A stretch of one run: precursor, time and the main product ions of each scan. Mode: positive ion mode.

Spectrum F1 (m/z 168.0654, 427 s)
{"peaks": [[106.0651, 100], [81.0337, 90], [168.0679, 87], [132.0450, 56], [150.0549, 46], [96.0443, 34], [122.0601, 31], [104.0490, 29], [127.0383, 20], [108.0443, 20], [95.0601, 18], [123.0106, 13], [53.0391, 11], [58.0656, 11], [94.0649, 8], [78.0340, 8], [124.0395, 7], [89.0595, 5], [80.0491, 4], [59.0493, 2], [111.0320, 2]]}

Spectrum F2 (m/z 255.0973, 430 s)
{"peaks": [[84.0445, 100], [130.0501, 79], [81.0337, 50], [109.0287, 36], [126.0554, 11], [232.0024, 9], [53.0389, 8], [56.0498, 4], [238.0715, 3], [150.0915, 3], [129.0654, 3], [84.0810, 2], [62.9293, 2], [83.0600, 2]]}

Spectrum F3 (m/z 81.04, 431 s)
{"peaks": [[54.0343, 100], [53.9978, 34], [53.0389, 3]]}

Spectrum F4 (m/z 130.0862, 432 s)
{"peaks": [[112.0756, 100], [130.0867, 66], [84.0809, 60], [84.0446, 28], [56.0498, 21], [88.0393, 17], [58.0655, 15], [57.0700, 8], [94.0649, 6], [67.0544, 6], [95.0495, 5], [113.0601, 5], [70.0655, 5], [73.0282, 5], [63.0331, 3]]}

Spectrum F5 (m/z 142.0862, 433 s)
{"peaks": [[142.0864, 100], [96.0808, 71], [68.0496, 58], [69.0699, 18], [72.0804, 11], [100.0754, 10], [55.0543, 5], [58.0655, 4], [97.0648, 3], [70.0655, 3], [82.0652, 3], [124.0762, 3], [65.0476, 2], [98.0601, 2], [56.0498, 2], [52.0587, 2]]}

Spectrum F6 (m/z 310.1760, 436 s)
{"peaks": [[130.0502, 100], [84.0445, 64], [91.0545, 44], [85.0286, 28], [265.1204, 16], [129.0653, 13], [136.0755, 13], [147.0768, 9], [248.0908, 5], [251.0562, 5], [247.1078, 5], [83.0600, 5], [56.0498, 3], [101.0714, 3], [149.0230, 2]]}

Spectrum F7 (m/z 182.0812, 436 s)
{"peaks": [[136.0753, 100], [164.0710, 93], [182.0800, 82], [118.0649, 54], [139.1234, 44], [108.0443, 31], [91.0543, 30], [126.0554, 29], [120.0815, 26], [122.0601, 13], [154.0867, 10], [146.0603, 10], [109.0526, 9], [80.0491, 9], [97.0757, 8], [117.0570, 6], [79.0538, 5], [55.9591, 4]]}

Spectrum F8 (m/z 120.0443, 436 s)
{"peaks": [[92.0497, 100], [120.0442, 82], [65.0388, 79], [110.0597, 5]]}

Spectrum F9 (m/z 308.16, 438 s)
{"peaks": [[98.9838, 100], [157.0755, 56], [130.0653, 53], [158.0603, 28], [132.0449, 22], [175.0872, 21], [221.0913, 19], [203.0833, 17], [245.0938, 11], [217.0987, 11], [263.1011, 9], [116.9945, 3], [155.0472, 3], [147.9281, 3], [104.0490, 2], [70.9918, 2], [176.0432, 2], [147.8615, 2]]}

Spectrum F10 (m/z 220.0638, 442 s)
{"peaks": [[88.0394, 100], [130.0502, 98], [84.0446, 54], [56.0499, 45], [203.1102, 26], [55.0545, 19], [125.0958, 16], [97.1012, 13], [187.8829, 10], [83.0852, 8], [61.0110, 7], [112.0390, 6], [143.1073, 6], [196.8825, 6], [81.0572, 6], [62.9293, 4], [81.0696, 4], [178.0519, 2]]}

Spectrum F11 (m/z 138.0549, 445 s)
{"peaks": [[110.0597, 100], [138.0555, 36], [65.0388, 15], [92.0496, 12]]}

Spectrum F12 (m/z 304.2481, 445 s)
{"peaks": [[111.1164, 100], [69.0700, 82], [85.0286, 21], [55.0544, 14], [199.1685, 14], [130.0658, 12], [53.0023, 5], [83.0851, 4], [91.0543, 2]]}

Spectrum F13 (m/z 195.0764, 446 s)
{"peaks": [[120.0440, 100], [92.0497, 32], [65.0388, 16], [121.9666, 4], [130.0502, 4], [195.0757, 3], [138.0554, 2]]}

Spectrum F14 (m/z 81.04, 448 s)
{"peaks": [[54.0343, 100], [53.9978, 33], [53.0389, 2], [61.0755, 2]]}

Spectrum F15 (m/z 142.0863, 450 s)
{"peaks": [[142.0866, 100], [68.0498, 87], [96.0809, 77], [100.0752, 7], [56.0499, 6], [114.0553, 4], [82.0653, 3], [55.0543, 3], [81.0336, 2]]}

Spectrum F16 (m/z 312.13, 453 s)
{"peaks": [[180.0879, 100], [98.9839, 40], [110.0344, 13], [153.0418, 7], [71.0605, 4]]}

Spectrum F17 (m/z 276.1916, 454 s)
{"peaks": [[84.0811, 100], [126.0917, 72], [85.0285, 25], [231.1336, 16], [213.1247, 12], [189.1227, 7], [185.1292, 3], [143.1170, 3], [129.1016, 2]]}

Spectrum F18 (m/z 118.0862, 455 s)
{"peaks": [[118.0859, 100], [58.0655, 42], [59.0735, 17], [86.0604, 5], [100.8577, 4]]}

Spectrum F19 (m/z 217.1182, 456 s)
{"peaks": [[112.0755, 100], [70.0649, 94], [84.0443, 70], [212.1030, 53], [130.0499, 45], [175.1073, 21], [217.1194, 20], [171.1131, 18], [157.0977, 17], [129.1025, 16], [154.0605, 13], [158.0808, 12], [199.1070, 12], [210.8989, 12], [169.0598, 11], [212.8972, 11], [141.1132, 9], [142.0863, 8], [121.9665, 8], [124.0392, 8], [56.0498, 7], [144.9831, 7], [199.1687, 7], [111.0920, 6], [84.0810, 6], [213.1044, 6], [123.9649, 5], [115.0870, 5], [207.1594, 5], [172.0622, 4], [146.9805, 3], [168.0659, 3], [138.0556, 3], [116.0711, 2], [153.0668, 2], [169.1332, 2]]}

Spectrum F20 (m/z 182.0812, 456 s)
{"peaks": [[182.0802, 100], [164.0713, 79], [136.0753, 66], [108.0442, 44], [139.1234, 42], [118.0653, 30], [122.0601, 17], [91.0544, 16], [109.0526, 15], [111.0920, 15], [120.0815, 9], [70.0650, 7], [154.0849, 7], [80.0491, 6], [107.0720, 5], [117.0570, 5], [56.0498, 5], [122.0972, 5], [123.0678, 4], [94.0650, 4], [53.0389, 4], [161.0812, 4]]}

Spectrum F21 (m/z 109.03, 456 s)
{"peaks": [[62.9901, 100], [65.0056, 52], [109.0321, 34], [83.0571, 5]]}

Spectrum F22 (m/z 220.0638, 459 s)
{"peaks": [[88.0393, 100], [130.0500, 86], [84.0444, 50], [56.0498, 41], [187.8829, 16], [90.0547, 14], [62.9294, 9], [202.1067, 8], [196.8825, 7], [112.0398, 7], [220.0627, 6], [184.0967, 5], [81.0572, 4], [124.0762, 4], [67.0544, 2], [116.0343, 2], [55.0547, 2]]}

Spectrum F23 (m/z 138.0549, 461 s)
{"peaks": [[110.0598, 100], [138.0555, 45], [65.0388, 15], [93.0574, 13], [92.0497, 10], [120.0439, 4], [80.0491, 3], [82.0653, 2]]}

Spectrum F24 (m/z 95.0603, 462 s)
{"peaks": [[53.9978, 100], [95.0601, 80], [54.0343, 73], [68.0496, 16]]}

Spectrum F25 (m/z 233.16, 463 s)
{"peaks": [[85.0286, 100], [86.0316, 49], [174.0836, 14], [187.8831, 6], [84.0810, 5], [173.0815, 4], [60.0810, 4], [61.0841, 3], [127.0859, 3], [62.8853, 3]]}

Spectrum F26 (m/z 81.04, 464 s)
{"peaks": [[54.0343, 100], [53.9978, 38], [66.0595, 2], [65.8892, 2]]}

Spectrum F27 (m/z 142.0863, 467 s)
{"peaks": [[142.0865, 100], [68.0498, 71], [96.0810, 63], [121.9655, 9], [100.0755, 6], [56.0500, 6], [123.9635, 3], [124.0762, 3], [70.0649, 3], [114.0553, 2], [130.0502, 2], [125.0718, 1]]}

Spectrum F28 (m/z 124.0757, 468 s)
{"peaks": [[124.0762, 100], [96.0443, 87], [80.0492, 12], [68.0497, 7], [109.0526, 2]]}

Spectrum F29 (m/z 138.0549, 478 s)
{"peaks": [[110.0598, 100], [138.0555, 50], [65.0388, 13], [92.0497, 11], [93.0573, 10], [120.0440, 4]]}

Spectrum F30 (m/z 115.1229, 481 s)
{"peaks": [[72.0805, 100], [55.0544, 35], [74.0965, 22], [57.0575, 7], [115.1231, 7], [98.0962, 6], [56.0498, 3]]}

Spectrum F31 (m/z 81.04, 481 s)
{"peaks": [[54.0343, 100], [53.9978, 42], [61.9730, 2]]}

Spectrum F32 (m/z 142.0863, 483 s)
{"peaks": [[100.0754, 100], [142.0863, 40], [68.0497, 29], [96.0808, 22], [56.0497, 13], [82.0652, 7], [124.0749, 2]]}

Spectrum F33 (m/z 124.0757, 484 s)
{"peaks": [[124.0762, 100], [96.0442, 22], [81.0572, 5], [80.0493, 5], [83.0600, 3], [68.0496, 3], [96.0809, 2], [109.0526, 1], [79.0545, 1], [53.0389, 1], [72.0358, 1]]}

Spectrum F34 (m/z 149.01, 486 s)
{"peaks": [[125.9977, 100], [62.9295, 44], [73.0649, 17], [59.0493, 13]]}

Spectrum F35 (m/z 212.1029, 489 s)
{"peaks": [[124.0865, 100], [109.0762, 71], [96.0683, 31], [83.0600, 25], [170.0924, 22], [166.0972, 20], [95.0601, 19], [68.0497, 16], [123.0107, 15], [58.0655, 15], [90.0913, 11], [72.0811, 10], [167.0554, 10], [97.0759, 9], [81.0447, 7], [56.0498, 7], [107.0604, 7], [194.0931, 7], [110.0345, 7], [153.0668, 5], [168.1134, 3], [67.0419, 3], [59.0494, 2]]}

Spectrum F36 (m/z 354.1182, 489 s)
{"peaks": [[178.0856, 100], [163.0634, 49], [135.0678, 17], [134.0595, 14]]}

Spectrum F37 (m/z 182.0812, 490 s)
{"peaks": [[136.0754, 100], [164.0712, 83], [182.0803, 54], [108.0442, 44], [126.0553, 29], [139.1230, 18], [109.0526, 11], [80.0491, 11], [111.0920, 7], [111.0320, 4], [70.0655, 4], [97.0757, 3], [91.0543, 3], [122.0600, 3], [96.0443, 2], [53.0389, 2], [98.0970, 2]]}

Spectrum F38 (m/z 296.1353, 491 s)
{"peaks": [[137.0456, 100], [85.0287, 30], [107.0486, 7], [110.0348, 5], [119.0350, 4], [60.0810, 3], [251.0788, 3], [237.0748, 3]]}

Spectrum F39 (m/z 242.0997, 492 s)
{"peaks": [[242.0997, 100], [110.0717, 20], [156.0760, 15], [128.0452, 6], [206.2489, 5], [202.1884, 4], [59.0653, 3]]}

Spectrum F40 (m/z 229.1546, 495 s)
{"peaks": [[229.1532, 100], [70.0650, 84], [142.0865, 29], [58.0657, 11], [96.0809, 8], [60.0809, 4], [114.0553, 3], [114.0911, 2], [124.0749, 2], [68.0496, 2], [183.0915, 2]]}

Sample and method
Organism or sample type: Homo sapiens
Instrument: Q Exactive
This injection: extract: chloroform/methanol/water (1:3:1); clinical group: resistant hypertension patients; smoking: ExSmoker; material: urine; method: pHILIC, Q Exactive, positive mode MS/MS
Data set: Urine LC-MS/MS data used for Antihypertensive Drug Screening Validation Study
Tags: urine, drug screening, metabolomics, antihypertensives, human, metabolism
